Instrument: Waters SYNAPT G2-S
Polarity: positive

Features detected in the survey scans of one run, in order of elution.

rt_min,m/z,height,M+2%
0.43,102.014,3.8e2,-
0.77,314.084,2.0e3,-
0.77,219.048,9.4e2,-
0.77,187.071,8.0e2,-
0.77,215.053,7.5e2,-
0.85,108.044,3.0e3,-
0.85,138.092,2.9e3,-
0.85,227.102,2.5e3,-
0.85,172.096,2.1e3,-
0.85,126.092,2.0e3,-
0.85,158.093,1.9e3,-
0.85,206.045,1.8e3,-
0.85,114.055,1.8e3,-
0.85,186.112,1.8e3,-
0.85,173.092,1.7e3,-
0.85,114.092,1.5e3,-
0.85,332.095,1.2e3,-
0.85,466.980,1.0e3,-
0.91,142.938,2.9e3,-
0.91,158.913,2.0e3,-
0.91,173.055,1.8e3,-
0.91,219.080,1.4e3,-
0.91,244.129,1.2e3,-
0.91,203.034,7.6e2,-
0.99,136.014,2.1e3,-
0.99,451.005,2.0e3,-
0.99,242.045,1.7e3,-
0.99,354.128,1.1e3,-
0.99,261.987,1.0e3,-
0.99,224.053,8.8e2,-
1.04,389.130,2.6e3,-
1.04,185.103,2.0e3,-
1.04,230.186,2.0e3,-
1.04,197.006,1.7e3,-
1.04,230.080,1.5e3,-
1.04,173.961,1.1e3,-
1.04,330.997,8.8e2,-
1.04,171.150,7.4e2,-
1.04,202.086,6.8e2,-
1.04,222.072,6.5e2,-
1.04,145.966,6.1e2,-
1.04,131.951,5.6e2,-
1.04,135.092,4.0e2,-
1.10,247.108,3.1e3,-
1.10,101.060,2.9e3,-
1.10,137.060,2.3e3,-
1.10,168.029,1.4e3,-
1.10,349.139,1.4e3,-
1.10,366.041,1.1e3,-
1.10,331.127,8.9e2,-
1.10,287.097,5.5e2,-
1.18,303.070,1.9e3,-
1.18,198.075,1.8e3,-
1.18,230.138,1.6e3,-
1.18,163.087,1.5e3,-
1.18,211.108,1.5e3,-
1.18,227.139,1.1e3,-
1.18,341.026,6.4e2,-
1.18,181.011,4.5e2,-
1.24,230.102,2.7e3,-
1.24,269.110,2.4e3,-
1.24,184.097,2.2e3,-
1.24,167.082,1.3e3,-
1.24,267.078,1.3e3,-
1.24,149.071,1.2e3,-
1.24,281.074,9.8e2,-
1.24,389.046,7.7e2,-
1.24,186.149,4.9e2,-
1.24,121.076,4.4e2,-
1.24,111.043,3.0e2,-
1.32,222.037,1.5e3,-
1.32,169.049,1.5e3,-
1.32,169.134,9.6e2,-
1.32,243.161,5.3e2,-
1.32,153.911,4.7e2,-
1.38,156.139,2.7e3,-
1.38,108.044,2.5e3,-
1.38,136.931,2.2e3,-
1.38,185.092,2.0e3,-
1.38,253.116,1.8e3,-
1.38,190.017,1.7e3,-
1.38,185.042,1.7e3,-
1.38,352.064,1.2e3,-
1.38,311.123,7.8e2,-
1.38,176.033,7.1e2,-
1.38,193.930,7.0e2,-
1.38,217.015,6.4e2,-
1.38,144.992,5.0e2,-
1.46,110.060,2.8e3,-
1.46,379.085,2.4e3,-
1.46,413.266,9.4e2,-
1.46,287.105,7.3e2,-
1.46,203.150,3.7e2,-
1.51,341.047,2.6e3,-
1.51,148.040,2.6e3,-
1.51,166.123,1.8e3,-
1.51,255.096,1.6e3,-
1.51,250.960,1.5e3,-
1.51,381.018,1.3e3,-
1.51,186.056,1.2e3,-
1.51,195.912,1.1e3,-
1.51,141.959,6.4e2,-
1.51,401.068,4.5e2,-
1.57,155.081,2.3e3,-
1.57,222.078,1.7e3,-
1.57,429.096,1.4e3,-
1.57,170.027,1.0e3,-
1.57,182.997,5.3e2,-
1.65,267.004,2.5e3,-
1.65,150.030,2.3e3,-
1.65,289.089,2.1e3,-
1.65,180.981,1.6e3,-
1.65,159.065,1.4e3,-
1.71,204.102,2.9e3,-
1.71,244.061,2.1e3,-
1.71,209.043,1.4e3,-
1.71,113.964,1.2e3,-
1.79,183.064,2.9e3,-
1.79,269.059,2.2e3,-
1.85,163.060,3.1e3,-
1.85,124.076,3.0e3,-
1.85,213.074,2.9e3,-
1.85,181.049,2.9e3,-
1.85,137.071,2.8e3,-
1.85,339.069,2.5e3,-
1.85,163.087,2.4e3,-
1.85,140.070,2.2e3,-
1.85,214.107,2.1e3,-
1.93,297.141,3.1e3,-
1.93,238.070,2.9e3,-
1.93,243.084,2.9e3,-
1.93,135.044,2.8e3,-
1.93,177.102,2.7e3,-
1.93,122.026,2.4e3,-
1.93,241.069,2.3e3,-
1.93,287.109,2.3e3,-
1.93,252.123,2.2e3,-
1.93,334.160,1.7e3,-
1.99,215.139,2.9e3,-
1.99,191.081,2.9e3,-
1.99,264.123,2.7e3,-
1.99,264.085,2.7e3,-
1.99,262.107,2.7e3,-
1.99,453.098,2.6e3,-
1.99,292.118,2.2e3,-
1.99,168.102,2.1e3,-
1.99,199.095,1.9e3,-
1.99,236.128,1.8e3,-
2.05,169.050,2.8e3,-
2.05,216.103,2.6e3,-
2.05,155.070,2.5e3,-
2.05,234.113,2.1e3,-
2.13,437.105,2.9e3,-
2.13,208.133,2.8e3,-
2.13,246.112,2.8e3,-
2.13,441.171,2.8e3,-
2.13,240.086,2.7e3,-
2.13,439.120,2.5e3,-
2.13,280.116,2.3e3,-
2.13,396.128,2.0e3,-
2.13,238.144,1.4e3,-
2.13,282.133,1.1e3,-
2.19,325.126,2.9e3,-
2.19,181.086,2.7e3,-
2.19,211.094,2.5e3,-
2.19,191.107,2.3e3,-
2.19,257.096,2.2e3,-
2.19,205.048,2.1e3,-
2.19,271.098,2.1e3,-
2.19,161.060,2.0e3,-
2.19,121.065,2.0e3,-
2.19,269.099,1.7e3,-
2.19,369.116,1.6e3,-
2.19,276.123,1.5e3,-
2.19,175.111,1.4e3,-
2.27,161.096,3.1e3,-
2.27,235.058,2.7e3,-
2.27,205.122,2.3e3,-
2.27,437.140,2.0e3,-
2.27,343.136,1.7e3,-
2.27,275.090,1.4e3,-
2.41,217.048,1.9e3,-
2.47,365.119,2.9e3,-
2.47,443.188,2.9e3,-
2.47,249.074,2.3e3,-
2.47,306.135,2.2e3,-
2.47,137.096,2.1e3,-
2.47,323.110,2.0e3,-
2.47,443.151,1.4e3,-
2.47,453.172,1.0e3,-
2.53,469.202,3.0e3,-
2.53,251.089,2.8e3,-
2.53,233.079,2.7e3,-
2.53,304.116,2.4e3,-
2.53,311.182,2.2e3,-
2.53,207.138,2.1e3,-
2.53,286.109,2.1e3,-
2.53,253.105,2.0e3,-
2.53,302.100,1.7e3,-
2.53,189.127,1.6e3,-
2.53,295.114,1.5e3,-
2.53,424.163,1.5e3,-
2.53,113.986,1.2e3,-
2.61,249.111,3.1e3,-
2.61,159.117,2.2e3,-
2.61,291.121,2.0e3,-
2.61,293.136,1.9e3,-
2.61,247.094,1.9e3,-
2.61,299.145,1.9e3,-
2.61,121.101,1.8e3,-
2.61,353.119,1.4e3,-
2.61,237.110,1.4e3,-
2.61,403.099,1.3e3,-
2.61,195.101,1.2e3,-
2.67,355.098,2.9e3,-
2.67,277.106,2.4e3,-
2.67,205.049,1.9e3,-
2.67,413.177,1.8e3,-
2.67,157.085,1.7e3,-
2.67,290.139,1.4e3,-
2.67,411.127,1.1e3,-
2.67,435.125,9.8e2,-
2.67,211.109,8.1e2,-
2.75,329.214,3.1e3,-
2.75,201.163,2.1e3,-
2.75,222.112,1.2e3,-
2.75,161.132,1.1e3,-
2.75,223.132,8.5e2,-
2.81,221.153,2.7e3,-
2.81,279.094,2.0e3,-
2.81,131.085,1.9e3,-
2.81,163.112,1.5e3,-
2.81,217.122,1.1e3,-
2.95,445.166,1.9e3,-
2.95,421.146,1.7e3,-
2.95,304.155,1.6e3,-
2.95,351.105,9.8e2,-
3.01,219.101,2.7e3,-
3.01,235.095,2.7e3,-
3.01,231.063,2.1e3,-
3.01,175.075,1.4e3,-
3.01,194.117,1.4e3,-
3.01,273.112,9.7e2,-
3.01,299.089,5.2e2,-
3.09,463.119,2.2e3,-
3.09,261.072,2.1e3,-
3.09,173.132,1.8e3,-
3.09,169.086,1.3e3,-
3.09,313.108,1.2e3,-
3.09,309.167,9.6e2,-
3.09,369.113,9.3e2,-
3.09,221.116,9.2e2,-
3.09,303.121,6.1e2,-
3.15,123.081,3.0e3,-
3.15,302.141,2.4e3,-
3.15,311.183,2.0e3,-
3.15,467.150,1.9e3,-
3.15,405.114,1.6e3,-
3.15,211.132,1.2e3,-
3.15,244.096,9.8e2,-
3.15,443.186,7.6e2,-
3.15,485.138,7.5e2,-
3.15,245.116,5.4e2,-
3.23,311.146,2.9e3,-
3.23,265.143,2.7e3,-
3.23,219.064,1.2e3,-
3.23,136.048,1.1e3,-
3.23,245.079,7.8e2,-
3.23,349.125,5.1e2,-
3.29,140.068,2.6e3,-
3.29,217.084,2.5e3,-
3.29,252.124,1.8e3,-
3.29,260.091,1.7e3,-
3.29,201.128,1.3e3,-
3.29,223.062,1.2e3,-
3.29,187.112,1.0e3,-
3.29,217.104,7.9e2,-
3.29,155.086,7.5e2,-
3.29,205.123,7.2e2,-
3.29,275.127,6.7e2,-
3.29,355.135,6.7e2,-
3.29,187.075,6.6e2,-
3.29,155.107,4.8e2,-
3.37,361.125,2.7e3,-
3.37,132.081,2.1e3,-
3.37,253.105,2.1e3,-
3.37,273.166,1.9e3,-
3.37,144.080,1.7e3,-
3.37,455.223,1.6e3,-
3.37,243.063,1.2e3,-
3.37,139.075,6.7e2,-
3.37,293.099,6.3e2,-
3.37,180.066,4.4e2,-
3.42,387.161,2.8e3,-
3.42,277.103,2.5e3,-
3.42,229.141,1.6e3,-
3.42,259.095,1.4e3,-
3.42,293.172,1.2e3,-
3.42,136.931,1.1e3,-
3.42,337.159,8.1e2,-
3.42,414.269,7.9e2,-
3.42,279.157,5.2e2,-
3.48,269.136,3.0e3,-
3.48,247.095,2.7e3,-
3.48,151.039,2.3e3,-
3.48,409.146,2.3e3,-
3.48,454.208,2.2e3,-
3.48,429.185,1.8e3,-
3.48,291.120,1.3e3,-
3.48,267.156,1.1e3,-
3.48,448.253,8.3e2,-
3.56,330.135,2.0e3,-
3.56,193.051,1.8e3,-
3.56,305.186,1.4e3,-
3.56,207.112,6.2e2,-
3.56,203.143,4.4e2,-
3.62,447.197,2.2e3,-
3.62,469.176,2.1e3,-
3.62,156.042,4.7e2,-
3.62,215.016,4.1e2,-
3.70,365.120,2.9e3,-
3.70,316.211,2.3e3,-
3.70,429.172,1.7e3,-
3.70,401.112,8.0e2,-
3.70,465.137,5.1e2,-
3.76,307.115,2.8e3,-
3.76,191.143,2.5e3,-
3.76,209.117,2.2e3,-
3.76,231.101,2.2e3,-
3.76,307.151,1.2e3,-
3.76,225.123,9.6e2,-
3.84,477.134,2.9e3,-
3.84,473.197,2.8e3,-
3.84,295.187,2.8e3,-
3.84,249.111,2.6e3,-
3.84,177.055,2.3e3,-
3.84,161.096,1.9e3,-
3.84,401.142,9.8e2,-
3.84,173.078,8.6e2,-
3.84,264.124,8.3e2,-
3.84,424.162,5.1e2,-
3.90,497.124,3.1e3,-
3.90,305.100,2.4e3,-
3.90,343.137,1.9e3,-
3.90,167.106,1.6e3,-
3.90,271.151,1.5e3,-
3.90,287.098,1.0e3,-
3.90,439.123,8.3e2,-
3.90,485.147,7.6e2,-
3.90,141.019,5.1e2,-
3.90,303.072,4.3e2,-
3.90,246.112,2.7e2,-
3.95,443.153,2.8e3,-
3.95,423.125,2.7e3,-
3.95,215.107,2.4e3,-
3.95,405.114,2.2e3,-
3.95,421.109,1.9e3,-
3.95,185.115,1.8e3,-
3.95,277.141,8.8e2,-
4.03,173.132,2.6e3,-
4.03,153.018,2.0e3,-
4.03,209.153,2.0e3,-
4.03,454.205,1.1e3,-
4.03,109.064,6.7e2,-
4.03,129.070,4.6e2,-
4.09,147.044,1.3e3,-
4.09,301.118,1.1e3,-
4.09,410.145,7.5e2,-
4.09,116.975,4.7e2,-
4.17,471.183,2.9e3,-
4.17,287.088,8.7e2,-
4.17,371.163,7.3e2,-
4.17,523.249,6.3e2,-
4.23,261.112,2.7e3,-
4.23,399.162,2.6e3,-
4.23,182.058,1.5e3,-
4.23,171.101,7.8e2,-
4.23,427.195,6.9e2,-
4.23,303.085,6.2e2,-
4.31,197.130,2.9e3,-
4.31,269.189,1.5e3,-
4.31,523.265,4.7e2,-
4.37,122.027,2.6e3,-
4.37,167.106,2.5e3,-
4.37,397.147,2.2e3,-
4.37,221.078,2.1e3,-
4.43,185.023,3.1e3,-
4.43,280.086,3.1e3,-
4.43,413.140,2.6e3,-
4.43,290.138,2.3e3,-
4.43,293.172,1.7e3,-
4.43,117.070,1.3e3,-
4.43,141.069,1.2e3,-
4.43,267.174,1.1e3,-
4.43,313.159,9.5e2,-
4.43,229.156,7.4e2,-
4.43,245.082,5.2e2,-
4.43,149.022,3.6e2,-
4.51,205.122,3.1e3,-
4.51,177.127,3.1e3,-
